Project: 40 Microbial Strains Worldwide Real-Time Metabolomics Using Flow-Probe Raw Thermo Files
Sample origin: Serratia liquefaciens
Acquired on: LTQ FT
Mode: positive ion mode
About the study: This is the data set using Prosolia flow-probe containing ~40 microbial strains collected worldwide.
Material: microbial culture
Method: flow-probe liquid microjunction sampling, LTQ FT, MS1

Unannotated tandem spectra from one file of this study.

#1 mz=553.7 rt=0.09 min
trace (≤ 5 %): 295.1, 523.2, 533.0, 537.3
minor (5–25 %): 296.0, 426.1, 534.4
major (25–60 %): 425.1, 536.2
dominant (> 60 %): 535.2

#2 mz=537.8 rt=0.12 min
trace (≤ 5 %): 262.1, 518.8
minor (5–25 %): 281.1, 409.2, 450.3
major (25–60 %): 280.2, 520.3
dominant (> 60 %): 519.4

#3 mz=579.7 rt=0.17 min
trace (≤ 5 %): 296.1, 308.2, 409.1
minor (5–25 %): 322.1, 426.2, 451.2, 560.4
major (25–60 %): 425.1, 562.3
dominant (> 60 %): 561.2

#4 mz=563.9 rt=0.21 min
trace (≤ 5 %): 281.1, 288.1, 307.1, 410.2, 435.2, 547.3
minor (5–25 %): 280.1, 409.2, 476.2
major (25–60 %): 306.1, 546.2
dominant (> 60 %): 545.3

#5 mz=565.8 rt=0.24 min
trace (≤ 5 %): 309.1, 437.2, 477.3
minor (5–25 %): 281.1, 306.1, 307.1, 409.1, 410.2, 478.3
major (25–60 %): 280.1, 308.1, 546.3, 548.3
dominant (> 60 %): 547.3

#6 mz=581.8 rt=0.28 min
trace (≤ 5 %): 296.2, 428.1, 451.1, 454.3, 551.2
minor (5–25 %): 324.1, 427.1, 452.2, 453.2
major (25–60 %): 425.1, 426.1, 564.2
dominant (> 60 %): 562.3, 563.2

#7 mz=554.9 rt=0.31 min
trace (≤ 5 %): 538.2, 544.5
minor (5–25 %): 296.0, 426.1, 427.1, 537.2
major (25–60 %): 425.1, 536.2
dominant (> 60 %): 535.2

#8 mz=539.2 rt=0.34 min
trace (≤ 5 %): 262.1, 263.1, 282.1, 409.2, 502.3, 522.3
minor (5–25 %): 410.2, 451.2, 519.3, 521.3
major (25–60 %): 280.1, 281.1
dominant (> 60 %): 520.3

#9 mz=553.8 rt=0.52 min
trace (≤ 5 %): 296.0, 523.2, 543.2
minor (5–25 %): 426.1, 534.2
major (25–60 %): 425.1, 536.2
dominant (> 60 %): 535.2
